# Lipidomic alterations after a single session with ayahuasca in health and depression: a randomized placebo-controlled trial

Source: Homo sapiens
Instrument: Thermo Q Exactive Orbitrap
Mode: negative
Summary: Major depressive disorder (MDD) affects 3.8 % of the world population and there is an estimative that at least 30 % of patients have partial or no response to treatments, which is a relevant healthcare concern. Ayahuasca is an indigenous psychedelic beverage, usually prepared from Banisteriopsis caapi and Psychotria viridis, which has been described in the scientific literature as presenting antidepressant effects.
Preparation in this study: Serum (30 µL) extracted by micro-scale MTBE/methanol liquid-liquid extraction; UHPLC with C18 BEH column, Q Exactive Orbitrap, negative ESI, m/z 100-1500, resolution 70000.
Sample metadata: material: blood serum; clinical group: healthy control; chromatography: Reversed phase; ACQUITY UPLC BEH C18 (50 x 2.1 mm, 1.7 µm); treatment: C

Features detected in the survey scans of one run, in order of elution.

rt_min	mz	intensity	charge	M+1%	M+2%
0.31	236.9922	9.5e4	-	-	-
0.32	424.8562	4.9e5	-	-	-
0.33	426.8527	2.8e5	-	-	-
0.33	339.2903	9.3e4	-	-	-
0.35	504.8305	1.1e5	-	-	-
0.36	212.8347	1.2e5	-	-	-
0.36	172.9648	9.8e4	-	-	-
0.36	410.8169	8.8e4	-	-	-
0.37	237.9503	1.8e5	-	-	-
0.37	337.8933	1.2e5	-	-	-
0.37	275.9713	9.4e4	-	-	-
0.37	523.8406	8.8e4	1	53	-
0.37	350.8500	8.5e4	-	-	-
0.38	335.8960	3.6e5	-	-	-
0.38	330.9558	3.2e5	-	-	-
0.38	406.9362	2.6e5	1	19	-
0.38	490.8513	2.1e5	1	32	-
0.38	394.8632	1.1e5	-	-	-
0.38	394.9036	1.0e5	-	-	-
0.39	445.8630	1.9e5	-	-	-
0.39	350.8726	9.4e4	-	-	-
0.41	470.8280	1.0e5	-	-	-
0.41	401.2179	8.2e4	-	-	-
0.41	327.2540	8.0e4	-	-	-
0.42	628.7464	2.5e5	1	49	43
0.42	236.9531	2.4e5	1	25	-
0.42	360.9484	1.3e5	-	-	-
0.42	598.8211	9.7e4	-	-	-
0.42	492.8487	9.2e4	-	-	-
0.43	376.8915	1.0e5	-	-	-
0.43	216.0087	8.5e4	-	-	-
0.44	510.8099	2.1e5	-	-	-
0.44	432.9882	9.5e4	-	-	-
0.46	393.9042	3.4e5	-	-	-
0.46	329.9587	1.2e5	-	-	-
0.46	230.9346	8.5e4	-	-	-
0.47	125.8998	1.3e5	-	-	-
0.47	471.8823	1.3e5	-	-	-
0.48	295.9203	4.7e5	-	-	-
0.48	552.7665	9.9e4	-	-	-
0.48	298.9661	8.1e4	-	-	-
0.49	408.9331	1.2e5	-	-	-
0.51	572.8053	2.3e5	-	-	-
0.51	550.8599	9.9e4	-	-	-
0.51	296.9200	8.5e4	-	-	-
0.52	547.8628	1.8e5	1	38	-
0.52	490.8014	1.1e5	-	-	-
0.52	315.9352	1.0e5	-	-	-
0.52	453.8718	8.7e4	-	-	-
0.53	376.9440	1.5e5	-	-	-
0.53	436.8580	1.1e5	-	-	-
0.54	373.8975	5.1e5	-	-	-
0.54	451.8751	2.4e5	-	-	-
0.54	470.8850	1.6e5	-	-	-
0.54	688.7128	1.3e5	1	41	-
0.54	237.9576	8.6e4	-	-	-
0.54	529.8521	8.0e4	-	-	-
0.55	188.8975	1.6e5	-	-	-
0.55	433.9552	1.4e5	-	-	-
0.55	452.8729	1.3e5	-	-	-
0.55	190.8946	1.0e5	-	-	-
0.55	172.9500	9.5e4	-	-	-
0.55	118.0411	8.2e4	-	-	-
0.56	375.8938	1.8e5	-	-	-
0.56	125.9000	1.5e5	-	-	-
0.58	434.8612	4.8e5	-	-	-
0.60	307.9932	3.5e5	-	-	-
0.60	512.8386	1.7e5	-	-	-
0.61	467.3045	1.3e5	-	-	-
0.61	316.9253	1.1e5	-	-	-
0.61	452.0722	1.0e5	-	-	-
0.61	172.9656	9.7e4	-	-	-
0.61	115.9207	9.7e4	-	-	-
0.61	451.2918	9.4e4	-	-	-
0.61	562.9971	8.1e4	-	-	-
0.63	278.0006	4.1e5	-	-	-
0.63	141.0110	1.6e5	-	-	-
0.63	458.0101	1.6e5	-	-	-
0.63	435.8608	1.4e5	-	-	-
0.63	356.9768	1.1e5	-	-	-
0.63	489.2478	8.4e4	-	-	-
0.63	470.2608	8.1e4	-	-	-
0.64	385.9705	1.6e5	-	-	-
0.64	546.2590	1.6e5	1	36	-
0.64	125.8999	1.4e5	-	-	-
0.64	654.8082	1.1e5	-	-	-
0.64	314.8734	9.5e4	-	-	-
0.65	494.8281	1.3e5	-	-	-
0.65	405.2859	1.0e5	-	-	-
0.65	125.0431	8.9e4	-	-	-
0.66	470.2795	1.0e5	-	-	-
0.66	218.9633	9.5e4	-	-	-
0.67	169.9288	4.8e5	-	-	-
0.67	617.7371	3.9e5	2	82	-
0.67	238.0775	1.8e5	-	-	-
0.67	130.9922	1.6e5	-	-	-
0.67	205.9891	1.3e5	-	-	-
0.67	467.3121	9.3e4	-	-	-
0.69	224.0620	3.6e5	2	42	-
0.69	209.9691	2.8e5	-	-	-
0.69	302.0104	1.7e5	-	-	-
0.69	470.6686	1.2e5	-	-	-
0.69	332.8840	9.5e4	-	-	-
0.69	276.9430	9.2e4	-	-	-
0.70	396.9307	2.5e5	-	-	-
0.70	474.8539	1.6e5	-	-	-
0.70	255.9604	1.0e5	-	-	-
0.70	143.9914	1.0e5	-	-	-
0.70	148.9701	8.3e4	-	-	-
0.70	398.0313	8.1e4	-	-	-
0.71	121.9441	3.4e5	-	-	-
0.71	305.0235	2.7e5	-	-	-
0.71	414.8869	2.6e5	-	-	-
0.71	125.9000	1.6e5	-	-	-
0.71	336.9096	1.1e5	-	-	-
0.72	141.0112	2.2e5	-	-	-
0.72	519.2399	1.4e5	-	-	-
0.72	140.9128	1.1e5	-	-	-
0.72	142.9097	8.1e4	-	-	-
0.74	282.9710	4.7e5	-	-	-
0.74	251.9808	1.7e5	-	-	-
0.74	564.9949	8.5e4	-	-	-
0.75	442.2656	4.9e5	-	-	-
0.75	165.0054	4.9e5	-	-	-
0.75	169.8340	3.1e5	-	-	-
0.75	170.8333	3.0e5	-	-	-
0.75	330.8612	2.1e5	-	-	-
0.75	168.9812	2.0e5	-	-	-
0.75	199.0111	1.9e5	-	-	-
0.75	525.0705	1.1e5	-	-	-
0.75	109.0294	1.1e5	-	-	-
0.75	112.9992	8.9e4	-	-	-
0.75	341.1606	8.0e4	-	-	-
0.76	252.9147	5.1e5	-	-	-
0.76	115.0037	5.0e5	-	-	-
0.76	181.0004	4.9e5	-	-	-
0.76	132.9544	4.3e5	-	-	-
0.76	243.0873	4.2e5	-	-	-
0.76	133.9917	3.9e5	-	-	-
0.76	307.0356	3.8e5	-	-	-
0.76	140.9864	3.8e5	-	-	-
0.76	257.1032	3.1e5	-	-	-
0.76	136.8916	3.0e5	-	-	-
0.76	229.0175	2.9e5	-	-	-
0.76	167.8367	2.8e5	-	-	-
0.76	332.8591	2.6e5	-	-	-
0.76	188.0066	2.6e5	-	-	-
0.76	107.0498	2.3e5	-	-	-
0.76	383.1535	2.3e5	-	-	-
0.76	385.1690	2.2e5	-	-	-
0.76	387.1660	2.2e5	-	-	-
0.76	191.0197	2.1e5	-	-	-
0.76	336.8590	2.1e5	-	-	-
0.76	380.8225	2.0e5	-	-	-
0.76	230.9967	1.9e5	-	-	-
0.76	270.9254	1.8e5	-	-	-
0.76	312.9723	1.8e5	-	-	-
0.76	171.8317	1.7e5	-	-	-
0.76	162.8391	1.6e5	-	-	-
0.76	160.8420	1.6e5	-	-	-
0.76	188.0021	1.6e5	-	-	-
0.76	697.2709	1.6e5	-	-	-
0.76	515.2133	1.5e5	-	-	-
0.76	281.9737	1.5e5	-	-	-
0.76	229.0717	1.5e5	-	-	-
0.76	199.0068	1.5e5	-	-	-
0.76	152.9863	1.4e5	-	-	-
0.76	333.0282	1.4e5	-	-	-
0.76	602.6942	1.4e5	-	-	-
0.76	241.1445	1.4e5	-	-	-
0.76	177.0405	1.3e5	-	-	-
0.76	197.8079	1.3e5	-	-	-
0.76	218.9051	1.3e5	-	-	-
0.76	174.0407	1.3e5	-	-	-
0.76	436.7461	1.2e5	-	-	-
0.76	287.1136	1.2e5	-	-	-
0.76	183.0160	1.1e5	-	-	-
0.76	173.9907	1.1e5	-	-	-
0.76	323.0211	1.0e5	-	-	-
0.76	171.0123	9.5e4	-	-	-
0.76	247.0821	9.3e4	-	-	-
0.76	231.1237	8.5e4	-	-	-
0.76	303.1450	8.5e4	-	-	-
0.77	437.1452	5.0e5	1	23	-
0.77	168.0182	4.8e5	-	-	-
0.77	212.8773	4.4e5	-	-	-
0.77	117.0194	4.3e5	-	-	-
0.77	129.0194	3.9e5	-	-	-
0.77	150.8866	3.9e5	-	-	-
0.77	192.9585	3.7e5	-	-	-
0.77	318.8318	3.7e5	-	-	-
0.77	214.8744	3.6e5	-	-	-
0.77	152.8837	3.4e5	-	-	-
0.77	274.8682	3.2e5	-	-	-
0.77	153.0193	3.2e5	-	-	-
0.77	207.0121	3.0e5	-	-	-
0.77	161.0456	2.8e5	-	-	-
0.77	199.0613	2.7e5	-	-	-
0.77	567.2081	2.6e5	-	-	-
0.77	425.0533	2.6e5	1	41	54
